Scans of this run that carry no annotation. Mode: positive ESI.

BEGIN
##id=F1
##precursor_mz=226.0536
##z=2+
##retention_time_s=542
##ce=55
# M/Z	Int. [%]
56.9656	7
128.0022	24
146.0126	19
158.0127	17
176.0232	24
178.0779	38
179.0858	100
180.0891	13
199.0392	6
END

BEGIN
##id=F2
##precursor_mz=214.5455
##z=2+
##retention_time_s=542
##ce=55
# M/Z	Int. [%]
56.9656	26
70.0659	35
104.0533	30
135.0280	22
144.0334	71
144.5350	18
153.0386	36
155.5413	23
165.0701	41
166.0783	44
167.0864	34
178.0779	70
179.0861	100
180.0891	18
194.0731	26
195.0811	19
269.0488	18
304.8772	22
END

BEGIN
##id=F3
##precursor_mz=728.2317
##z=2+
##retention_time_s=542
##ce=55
# M/Z	Int. [%]
114.0553	6
165.0700	12
178.0778	46
179.0857	100
180.0890	14
241.0536	25
253.0537	7
255.0328	8
259.0643	8
271.0053	7
271.0642	7
273.0435	28
291.0541	6
292.1009	12
308.0735	7
322.0527	5
324.0909	7
394.0966	7
END

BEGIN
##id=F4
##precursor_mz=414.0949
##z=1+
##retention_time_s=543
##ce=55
# M/Z	Int. [%]
61.0115	17
116.0290	9
119.0858	25
132.0238	26
134.0394	52
135.0233	7
155.0400	4
157.0553	8
164.0321	5
178.0779	63
179.0858	100
180.0890	9
END

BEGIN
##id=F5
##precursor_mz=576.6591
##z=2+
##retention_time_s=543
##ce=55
# M/Z	Int. [%]
178.0779	50
179.0857	100
180.0890	13
224.0266	5
241.0537	15
250.0059	4
253.0537	4
255.0332	5
259.0644	5
271.0641	5
273.0435	15
END

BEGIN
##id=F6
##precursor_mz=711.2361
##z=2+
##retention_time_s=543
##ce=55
# M/Z	Int. [%]
114.0553	5
116.0709	5
178.0779	33
179.0858	100
180.0891	12
225.9694	4
241.0538	16
253.0539	5
255.0331	6
259.0646	6
273.0436	20
291.0541	4
292.1010	10
310.1117	4
324.0900	5
394.0960	6
END

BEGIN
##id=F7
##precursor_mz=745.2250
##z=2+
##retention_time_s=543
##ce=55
# M/Z	Int. [%]
178.0779	45
179.0858	100
180.0891	13
241.0537	21
253.0537	8
255.0331	7
259.0643	7
271.0643	7
273.0436	25
291.0544	5
292.1010	8
324.0912	4
394.0963	5
END

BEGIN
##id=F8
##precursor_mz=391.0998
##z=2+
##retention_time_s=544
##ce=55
# M/Z	Int. [%]
56.9656	8
178.0779	65
179.0858	100
180.0891	13
206.0161	5
224.0266	6
241.0538	11
255.0331	4
271.0642	4
273.0435	15
END

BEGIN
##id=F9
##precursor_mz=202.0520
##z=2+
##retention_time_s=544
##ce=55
# M/Z	Int. [%]
56.9656	6
128.0021	32
146.0126	25
158.0126	14
169.0286	5
176.0232	20
178.0778	57
179.0858	100
180.0891	15
END

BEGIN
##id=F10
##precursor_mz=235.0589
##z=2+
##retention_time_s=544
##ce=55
# M/Z	Int. [%]
56.9656	22
61.0114	23
134.0393	49
135.0284	13
144.0334	55
153.0385	23
155.5413	12
165.0701	35
166.0781	27
167.0858	18
178.0779	54
179.0861	100
180.0892	25
194.0729	12
195.0806	15
241.0538	13
271.0281	12
273.0437	12
END

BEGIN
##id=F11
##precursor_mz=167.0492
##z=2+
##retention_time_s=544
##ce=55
# M/Z	Int. [%]
55.9353	10
84.9603	29
102.9708	6
113.9642	5
120.0811	6
128.9510	9
144.0335	5
152.0623	45
165.0701	100
194.0732	7
203.3007	9
304.8801	6
END

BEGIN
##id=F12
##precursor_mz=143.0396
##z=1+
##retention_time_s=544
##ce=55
# M/Z	Int. [%]
56.9431	13
65.9048	9
70.0660	13
72.9379	14
78.9977	16
84.9603	67
97.0081	68
101.8537	8
102.9707	16
113.9644	12
114.0554	9
120.0238	64
133.8283	8
136.0555	13
138.0343	100
END

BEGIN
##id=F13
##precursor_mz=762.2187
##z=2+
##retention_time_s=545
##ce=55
# M/Z	Int. [%]
133.0320	5
178.0778	47
179.0857	100
180.0890	11
224.0264	5
241.0536	15
250.0059	6
253.0536	7
255.0331	5
259.0643	5
271.0641	6
273.0435	17
END

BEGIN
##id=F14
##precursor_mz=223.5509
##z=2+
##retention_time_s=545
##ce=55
# M/Z	Int. [%]
56.9656	13
93.0704	9
128.0021	26
146.0125	20
158.0126	16
165.0548	4
165.0700	5
176.0231	24
178.0778	37
179.0858	100
180.0890	22
199.0394	5
END

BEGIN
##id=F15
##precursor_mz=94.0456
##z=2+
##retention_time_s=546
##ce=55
# M/Z	Int. [%]
53.0394	19
62.7664	17
62.8195	17
67.0549	52
67.9289	17
70.7684	19
73.6589	20
76.9496	17
80.0350	28
81.9965	17
91.0017	45
104.9083	19
121.9582	72
130.9583	64
132.9551	17
148.9689	100
150.9659	28
171.9852	32
END

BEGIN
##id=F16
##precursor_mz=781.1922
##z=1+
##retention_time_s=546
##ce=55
# M/Z	Int. [%]
56.9656	49
112.9913	17
131.0017	19
178.0779	25
179.0858	36
223.0431	15
231.9953	13
241.0536	94
250.0058	15
253.0538	17
255.0329	32
259.0644	26
264.0696	13
267.0693	17
271.0642	18
273.0434	100
291.0540	19
299.0592	15
END

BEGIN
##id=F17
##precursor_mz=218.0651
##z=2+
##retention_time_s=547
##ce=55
# M/Z	Int. [%]
56.9656	5
70.0658	7
141.9951	13
160.0056	8
165.0699	6
176.0623	5
177.0699	10
178.0780	51
179.0860	100
180.0891	26
186.9611	14
195.0805	6
203.1432	7
204.9720	13
205.0761	6
304.8777	15
END

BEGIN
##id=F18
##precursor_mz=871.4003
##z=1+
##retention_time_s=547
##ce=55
# M/Z	Int. [%]
70.0659	17
178.0779	30
179.0858	54
193.0586	10
195.0742	100
198.0527	11
249.0851	21
285.1212	16
290.1113	21
291.1431	18
292.1270	89
336.1682	12
342.1430	12
382.1740	14
393.1899	25
439.1954	88
461.1835	16
536.2485	49
END

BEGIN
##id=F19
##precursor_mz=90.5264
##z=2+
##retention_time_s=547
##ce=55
# M/Z	Int. [%]
56.9656	21
65.0393	14
68.2362	9
68.9529	10
72.9379	19
74.0004	8
76.5159	14
80.4743	8
80.5642	8
84.1615	7
87.0047	24
88.0047	9
98.5124	7
113.9640	100
115.9645	20
117.9595	9
131.9743	32
154.9901	10
END

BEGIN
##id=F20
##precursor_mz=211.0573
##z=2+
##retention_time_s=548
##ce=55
# M/Z	Int. [%]
56.9656	22
70.0659	9
86.0971	8
98.0606	5
143.9743	5
145.9901	7
146.0490	7
154.0739	7
169.0763	6
174.0440	8
178.0779	58
179.0861	100
180.0892	29
182.0683	10
193.0760	5
202.1198	9
202.1315	5
304.8622	5
END

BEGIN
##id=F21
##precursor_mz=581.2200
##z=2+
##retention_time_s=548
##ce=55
# M/Z	Int. [%]
178.0779	43
179.0858	100
180.0891	11
229.0497	4
312.1021	5
330.1125	8
END

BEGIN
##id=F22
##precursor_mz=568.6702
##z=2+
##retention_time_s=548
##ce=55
# M/Z	Int. [%]
104.0533	8
165.0701	5
178.0779	45
179.0858	100
180.0891	13
255.0868	7
356.1169	5
END

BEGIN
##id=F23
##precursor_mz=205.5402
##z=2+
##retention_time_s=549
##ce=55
# M/Z	Int. [%]
56.9656	11
128.0021	28
146.0126	30
149.0235	9
158.0127	13
169.0286	7
176.0232	22
178.0779	58
179.0859	100
180.0891	17
199.0393	5
END

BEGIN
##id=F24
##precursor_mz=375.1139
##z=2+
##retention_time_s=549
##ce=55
# M/Z	Int. [%]
57.0707	4
88.0763	6
178.0778	44
179.0860	100
180.0894	33
181.0923	11
203.6827	5
241.0538	8
273.0439	8
END

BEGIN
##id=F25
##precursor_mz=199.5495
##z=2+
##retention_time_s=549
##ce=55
# M/Z	Int. [%]
56.9656	45
70.0659	14
74.0973	35
97.0082	17
100.0764	12
106.9925	14
125.0029	27
128.0024	14
144.0334	13
145.0231	18
154.0283	14
155.0770	18
156.0333	12
178.0779	58
179.0861	100
180.0893	19
203.0052	36
304.8646	16
END

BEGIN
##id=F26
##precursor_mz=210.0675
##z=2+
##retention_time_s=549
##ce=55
# M/Z	Int. [%]
56.9656	30
144.0334	5
146.0490	9
153.0701	4
156.0333	8
174.0441	8
178.0779	53
179.0858	100
180.0891	16
181.0650	12
192.0546	4
END

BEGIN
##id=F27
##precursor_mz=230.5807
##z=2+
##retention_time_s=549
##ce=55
# M/Z	Int. [%]
56.9656	21
144.0333	5
146.0490	10
156.0333	8
174.0439	9
178.0779	38
179.0858	100
180.0890	16
192.0544	7
210.0650	4
END

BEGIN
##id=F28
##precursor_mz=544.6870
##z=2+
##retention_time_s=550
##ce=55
# M/Z	Int. [%]
175.0279	5
178.0778	46
179.0858	100
180.0891	14
241.0536	18
253.0537	12
255.0329	6
259.0642	8
271.0642	13
273.0435	20
291.0544	5
END

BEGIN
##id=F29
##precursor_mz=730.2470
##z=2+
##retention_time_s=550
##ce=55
# M/Z	Int. [%]
178.0778	46
179.0857	100
180.0890	13
241.0537	19
253.0538	11
255.0332	6
259.0645	6
271.0643	11
273.0435	20
291.0540	5
END

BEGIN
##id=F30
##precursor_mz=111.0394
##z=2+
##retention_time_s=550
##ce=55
# M/Z	Int. [%]
68.9978	41
69.0706	28
74.0897	22
74.2576	22
78.9952	25
80.6130	21
80.9232	24
97.0098	23
97.0734	24
104.4122	26
106.8004	22
107.0198	22
120.4922	22
164.2845	24
180.1455	23
181.4829	27
198.9574	21
203.5087	100
END

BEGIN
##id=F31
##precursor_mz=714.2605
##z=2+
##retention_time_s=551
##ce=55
# M/Z	Int. [%]
175.0280	6
178.0779	47
179.0858	100
180.0892	16
241.0537	24
253.0538	18
255.0331	7
259.0644	9
271.0643	17
273.0435	28
291.0542	7
396.1122	6
END

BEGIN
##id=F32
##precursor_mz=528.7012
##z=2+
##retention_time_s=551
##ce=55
# M/Z	Int. [%]
175.0280	9
178.0779	47
179.0858	100
180.0891	13
241.0537	22
242.0570	5
253.0538	19
254.0571	5
255.0332	10
259.0645	6
271.0643	18
273.0435	24
274.0470	5
291.0541	5
396.1122	4
END

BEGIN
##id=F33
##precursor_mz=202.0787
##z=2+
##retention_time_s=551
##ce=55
# M/Z	Int. [%]
128.0021	22
128.0560	10
146.0126	20
146.0664	9
158.0127	10
158.0665	12
169.0283	4
176.0232	15
178.0779	65
179.0859	100
180.0890	15
END

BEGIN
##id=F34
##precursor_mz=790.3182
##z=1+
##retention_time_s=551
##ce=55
# M/Z	Int. [%]
56.9656	26
126.0230	13
144.0333	16
154.0178	16
172.0282	15
174.0439	16
178.0779	57
179.0860	74
229.0499	26
241.0525	21
271.0756	13
272.0553	26
273.0432	18
285.1125	16
303.1232	21
338.0813	100
356.0918	47
384.0869	17
END

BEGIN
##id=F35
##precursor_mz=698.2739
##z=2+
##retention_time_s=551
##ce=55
# M/Z	Int. [%]
116.0709	4
175.0280	6
178.0779	43
179.0857	100
180.0891	12
241.0537	18
253.0537	19
255.0331	7
259.0642	5
271.0643	18
273.0435	20
378.1016	4
396.1120	8
END

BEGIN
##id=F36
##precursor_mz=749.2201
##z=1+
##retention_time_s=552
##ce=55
# M/Z	Int. [%]
56.9656	37
175.0279	20
178.0779	16
179.0858	30
223.0430	11
241.0536	90
242.0570	8
253.0536	37
255.0329	33
259.0642	27
264.0698	12
271.0284	10
271.0642	34
273.0434	100
274.0466	9
291.0540	21
294.0801	9
296.0594	11
END

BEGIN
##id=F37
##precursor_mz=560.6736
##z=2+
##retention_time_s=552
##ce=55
# M/Z	Int. [%]
178.0779	46
179.0858	100
180.0891	14
224.0266	4
241.0536	17
253.0538	9
255.0331	6
259.0642	5
271.0645	10
273.0434	17
END

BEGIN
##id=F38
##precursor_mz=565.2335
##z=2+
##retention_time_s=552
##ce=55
# M/Z	Int. [%]
178.0779	52
179.0858	100
180.0891	14
312.1021	6
330.1127	11
340.0971	4
END

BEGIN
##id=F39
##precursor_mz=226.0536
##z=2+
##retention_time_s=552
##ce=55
# M/Z	Int. [%]
56.9657	9
128.0022	25
146.0127	20
158.0126	16
176.0233	23
178.0779	41
179.0858	100
180.0891	15
199.0393	5
304.8676	7
END

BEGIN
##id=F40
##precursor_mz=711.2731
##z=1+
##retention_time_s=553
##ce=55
# M/Z	Int. [%]
70.0659	4
178.0779	52
179.0859	100
180.0894	8
END

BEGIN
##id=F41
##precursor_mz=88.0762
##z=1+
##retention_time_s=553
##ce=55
# M/Z	Int. [%]
70.0658	1
71.0866	1
82.0335	1
88.0763	100
END

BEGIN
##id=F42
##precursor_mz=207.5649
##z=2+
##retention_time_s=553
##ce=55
# M/Z	Int. [%]
55.0550	22
56.0936	22
56.9657	26
79.9468	21
81.0003	23
84.2398	23
93.0705	34
105.0702	25
115.9645	26
149.0600	55
162.0919	28
165.0701	47
178.0777	58
179.0860	100
181.0652	39
204.8993	54
304.8634	24
304.8801	27
END

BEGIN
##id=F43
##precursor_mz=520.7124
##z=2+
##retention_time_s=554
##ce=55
# M/Z	Int. [%]
72.0815	9
116.0709	4
178.0779	39
179.0858	100
180.0891	11
255.0867	9
280.0821	10
END

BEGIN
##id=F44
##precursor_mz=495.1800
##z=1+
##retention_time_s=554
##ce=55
# M/Z	Int. [%]
56.9656	41
175.0280	33
178.0779	9
179.0858	22
192.0546	10
193.0386	12
223.0432	11
241.0537	86
253.0538	41
255.0330	29
259.0644	28
264.0699	9
271.0285	9
271.0643	42
273.0435	100
291.0541	21
294.0804	10
296.0595	12
END

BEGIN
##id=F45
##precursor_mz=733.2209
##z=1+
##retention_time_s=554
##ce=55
# M/Z	Int. [%]
165.0701	100
166.0788	19
178.0779	28
179.0858	75
180.0890	7
181.0649	7
223.0205	11
239.0154	43
252.9946	5
255.0104	12
264.0108	13
268.9898	29
269.0259	33
271.0053	12
287.0002	11
292.0421	6
294.0211	4
END

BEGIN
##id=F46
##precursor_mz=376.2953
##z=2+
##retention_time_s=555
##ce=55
# M/Z	Int. [%]
57.0707	44
73.0292	50
81.0706	43
84.0815	32
88.0763	13
95.0860	12
102.0919	50
123.1172	48
130.0866	100
178.0778	20
179.0863	32
180.0895	16
209.1287	16
275.1761	12
283.2635	69
302.1866	19
327.3459	12
340.3211	21
END

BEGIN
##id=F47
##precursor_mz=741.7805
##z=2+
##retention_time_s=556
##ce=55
# M/Z	Int. [%]
146.0602	9
165.0701	4
178.0779	35
179.0857	100
180.0891	11
188.0708	8
215.0493	4
216.0334	6
241.0537	9
253.0538	9
271.0643	10
273.0435	11
END

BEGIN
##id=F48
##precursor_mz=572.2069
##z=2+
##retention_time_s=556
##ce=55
# M/Z	Int. [%]
146.0602	11
175.0279	6
178.0779	47
179.0858	100
180.0890	12
188.0708	8
215.0494	7
216.0333	9
234.0439	4
241.0537	13
253.0537	10
255.0332	4
259.0642	4
261.0548	5
262.0388	5
271.0643	11
273.0435	14
END

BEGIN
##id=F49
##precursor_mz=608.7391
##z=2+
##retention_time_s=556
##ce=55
# M/Z	Int. [%]
178.0779	46
179.0858	100
180.0891	10
312.1020	6
330.1128	10
340.0970	5
568.2447	4
END

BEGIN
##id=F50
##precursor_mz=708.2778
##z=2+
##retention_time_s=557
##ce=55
# M/Z	Int. [%]
121.0651	16
175.0280	7
178.0779	44
179.0858	100
180.0891	12
241.0537	17
253.0538	19
255.0332	6
259.0643	6
271.0642	16
273.0436	18
396.1124	8
END

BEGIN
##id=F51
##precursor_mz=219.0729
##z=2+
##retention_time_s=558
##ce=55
# M/Z	Int. [%]
61.5012	7
63.4013	7
65.8052	6
65.8871	8
71.9013	6
96.3006	6
104.2314	7
152.1568	6
165.0697	9
178.0780	62
179.0857	100
180.0889	7
192.0334	65
203.1432	13
210.0441	26
261.6057	6
304.8807	33
362.9213	6
END

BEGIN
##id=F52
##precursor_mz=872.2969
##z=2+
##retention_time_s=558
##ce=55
# M/Z	Int. [%]
144.0809	9
146.0601	39
159.0918	14
178.0778	49
179.0857	100
180.0890	14
188.0707	33
215.0492	34
216.0333	49
218.0489	10
233.0599	9
234.0438	21
244.0282	7
259.0392	14
261.0547	13
262.0388	24
287.0339	22
305.0446	15
END

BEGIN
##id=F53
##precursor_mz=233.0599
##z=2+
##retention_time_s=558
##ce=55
# M/Z	Int. [%]
56.9656	8
60.9585	6
107.0496	7
130.0653	34
131.0686	5
159.0919	8
160.0951	5
178.0779	61
179.0859	100
180.0891	19
186.0749	14
192.0332	5
215.0493	9
241.0535	9
243.0443	13
255.0327	4
261.0549	16
273.0439	12
END

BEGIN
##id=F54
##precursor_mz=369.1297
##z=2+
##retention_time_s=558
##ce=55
# M/Z	Int. [%]
56.9656	10
121.0652	4
144.0335	4
146.0490	5
174.0439	6
178.0779	65
179.0859	100
180.0891	20
192.0545	20
210.0652	16
241.0535	4
273.0434	6
END

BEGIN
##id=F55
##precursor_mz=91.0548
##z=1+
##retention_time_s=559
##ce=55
# M/Z	Int. [%]
52.0191	1
65.0394	17
91.0548	100
END

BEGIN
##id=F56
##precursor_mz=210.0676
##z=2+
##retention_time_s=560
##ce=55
# M/Z	Int. [%]
56.9656	33
144.0334	6
146.0490	10
156.0333	9
174.0440	11
178.0779	54
179.0859	100
180.0891	16
181.0650	8
192.0548	5
210.0652	4
END

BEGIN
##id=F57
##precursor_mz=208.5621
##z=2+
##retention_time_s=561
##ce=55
# M/Z	Int. [%]
107.0496	11
149.0599	5
152.0624	4
153.0700	24
165.0699	4
178.0779	32
179.0862	33
180.0889	6
181.0649	100
192.0332	11
202.2935	11
304.8696	9
END

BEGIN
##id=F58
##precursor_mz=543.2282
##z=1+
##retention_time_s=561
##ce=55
# M/Z	Int. [%]
119.0858	8
178.0779	21
179.0858	36
217.0887	42
231.1044	50
232.1122	70
233.1154	6
246.1278	100
247.1354	28
258.1279	11
270.2430	12
END

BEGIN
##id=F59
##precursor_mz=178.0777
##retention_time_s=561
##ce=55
# M/Z	Int. [%]
152.0621	1
176.0622	1
178.0776	100
END

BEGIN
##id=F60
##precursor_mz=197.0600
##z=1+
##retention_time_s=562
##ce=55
# M/Z	Int. [%]
56.9656	13
141.0700	12
152.0621	62
153.0702	100
154.0735	5
168.0809	21
168.0894	12
169.0650	9
178.0777	4
179.0734	7
179.0860	5
197.0600	71
END

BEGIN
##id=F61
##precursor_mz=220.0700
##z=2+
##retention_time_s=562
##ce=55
# M/Z	Int. [%]
178.0779	58
179.0858	100
180.0891	14
183.0332	6
192.0333	80
193.0366	6
194.0490	13
210.0439	29
212.0598	6
END

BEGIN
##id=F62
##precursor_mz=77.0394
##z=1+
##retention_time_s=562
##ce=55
# M/Z	Int. [%]
50.0160	24
51.0238	100
53.0394	13
77.0393	52
END

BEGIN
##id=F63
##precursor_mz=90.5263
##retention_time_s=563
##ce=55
# M/Z	Int. [%]
65.0394	100
81.0248	5
END

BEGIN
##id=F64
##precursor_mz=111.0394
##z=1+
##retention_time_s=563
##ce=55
# M/Z	Int. [%]
55.0550	99
66.0074	81
66.0322	100
69.0707	82
70.9425	94
88.0048	84
END

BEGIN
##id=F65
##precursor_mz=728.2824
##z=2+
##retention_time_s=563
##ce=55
# M/Z	Int. [%]
121.0650	30
175.0280	7
178.0778	46
179.0857	100
180.0890	16
192.0333	4
192.0544	6
194.0490	8
210.0649	5
212.0596	4
241.0536	14
253.0537	11
255.0329	4
259.0642	5
271.0642	12
273.0434	17
END

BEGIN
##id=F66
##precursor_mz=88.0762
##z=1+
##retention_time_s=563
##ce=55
# M/Z	Int. [%]
53.0394	1
70.0659	2
71.0498	1
88.0763	100
END

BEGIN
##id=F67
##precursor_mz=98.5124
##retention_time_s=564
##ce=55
# M/Z	Int. [%]
55.0551	60
56.0139	15
56.9431	6
56.9656	100
70.0659	9
72.9379	11
87.0046	6
END

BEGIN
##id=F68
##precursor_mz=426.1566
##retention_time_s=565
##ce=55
# M/Z	Int. [%]
118.0654	9
130.0653	5
132.0809	6
144.0809	6
146.0601	27
159.0917	9
178.0778	42
179.0854	100
188.0707	12
END

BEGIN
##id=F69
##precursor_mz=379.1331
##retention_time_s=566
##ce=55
# M/Z	Int. [%]
178.0779	100
179.0860	99
180.0891	12
192.0334	35
194.0491	41
210.0440	13
212.0596	22
235.0756	4
241.0538	6
273.0436	9
END

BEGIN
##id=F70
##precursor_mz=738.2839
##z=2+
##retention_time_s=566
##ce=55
# M/Z	Int. [%]
178.0779	54
179.0857	100
180.0891	14
192.0333	20
194.0491	52
210.0439	8
212.0596	26
235.0756	6
238.0388	6
241.0537	7
253.0536	5
271.0643	4
273.0435	8
360.1273	5
END

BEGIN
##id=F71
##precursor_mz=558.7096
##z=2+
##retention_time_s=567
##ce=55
# M/Z	Int. [%]
178.0779	53
179.0858	100
180.0891	13
192.0334	20
194.0491	45
210.0440	8
212.0596	25
235.0755	5
238.0388	5
END

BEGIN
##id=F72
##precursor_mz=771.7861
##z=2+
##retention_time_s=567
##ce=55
# M/Z	Int. [%]
121.0651	31
178.0779	50
179.0858	100
180.0891	15
192.0332	7
215.0493	22
216.0335	25
217.0650	4
218.0491	6
233.0601	6
234.0439	12
243.0444	4
259.0393	6
261.0548	21
262.0390	12
279.0655	6
287.0342	8
305.0448	5
END

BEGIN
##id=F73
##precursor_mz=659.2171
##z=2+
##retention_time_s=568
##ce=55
# M/Z	Int. [%]
118.0654	7
146.0602	23
159.0918	8
178.0778	49
179.0857	100
180.0890	10
188.0707	19
215.0492	22
216.0333	34
218.0490	8
233.0599	7
234.0438	15
259.0393	9
261.0548	9
262.0389	15
280.0494	6
287.0339	10
305.0446	7
END

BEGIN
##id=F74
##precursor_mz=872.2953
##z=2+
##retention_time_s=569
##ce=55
# M/Z	Int. [%]
144.0809	7
146.0601	32
159.0918	12
178.0778	46
179.0856	100
180.0889	10
188.0707	31
190.0023	23
215.0492	29
216.0333	40
218.0489	9
233.0598	8
234.0438	17
259.0391	12
261.0548	11
262.0388	20
287.0340	19
305.0445	11
END

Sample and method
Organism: Bacteroides fragilis
Acquired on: Thermo Q-Exactive HF
Treatment: 13C-labelled inulin tracer
Material: microbial cells
Strain: ATCC 25285
Time: 24 h
Method: Fmoc-derivatization-LC-HRMS
Sample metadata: sample source: Bacteroides fragilis cells
Study: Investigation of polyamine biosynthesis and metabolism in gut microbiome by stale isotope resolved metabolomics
